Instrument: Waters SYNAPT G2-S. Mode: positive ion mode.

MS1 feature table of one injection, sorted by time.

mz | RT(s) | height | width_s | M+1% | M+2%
242.892 | 10 | 3.9e2 | 15 | - | -
181.074 | 22 | 2.9e2 | 16 | - | -
128.952 | 22 | 2.0e2 | 16 | - | -
144.992 | 34 | 2.5e3 | 17 | - | -
146.118 | 46 | 2.5e3 | 12 | - | -
114.092 | 46 | 2.5e3 | 12 | - | -
332.095 | 46 | 1.6e3 | 24 | - | -
218.988 | 46 | 1.5e3 | 28 | - | -
123.056 | 46 | 1.5e3 | 17 | - | -
219.048 | 46 | 1.3e3 | 17 | - | -
256.093 | 46 | 9.7e2 | 32 | - | -
156.102 | 46 | 8.2e2 | 37 | - | -
238.037 | 46 | 6.2e2 | 20 | - | -
204.085 | 51 | 2.5e3 | 17 | - | -
265.085 | 51 | 1.7e3 | 17 | - | -
258.980 | 51 | 1.6e3 | 13 | - | -
378.932 | 51 | 1.5e3 | 17 | - | -
187.108 | 51 | 1.5e3 | 17 | - | -
222.097 | 51 | 1.3e3 | 25 | - | -
155.082 | 51 | 1.2e3 | 28 | - | -
328.957 | 54 | 2.6e3 | 15 | - | -
173.056 | 54 | 1.8e3 | 12 | - | -
313.064 | 54 | 1.6e3 | 15 | - | -
469.105 | 54 | 1.3e3 | 15 | - | -
299.932 | 54 | 1.1e3 | 28 | - | -
223.938 | 54 | 1.0e3 | 15 | - | -
101.977 | 54 | 7.2e2 | 15 | - | -
160.097 | 59 | 2.3e3 | 15 | - | -
230.139 | 59 | 2.3e3 | 15 | - | -
190.017 | 59 | 2.3e3 | 20 | - | -
124.051 | 59 | 2.0e3 | 15 | - | -
284.075 | 59 | 1.9e3 | 17 | - | -
362.084 | 59 | 1.8e3 | 15 | - | -
378.138 | 59 | 1.5e3 | 20 | - | -
220.063 | 59 | 1.4e3 | 15 | - | -
148.062 | 59 | 1.0e3 | 25 | - | -
145.966 | 59 | 9.1e2 | 28 | - | -
287.100 | 59 | 8.6e2 | 53 | - | -
173.961 | 59 | 8.4e2 | 37 | - | -
227.102 | 59 | 8.0e2 | 32 | - | -
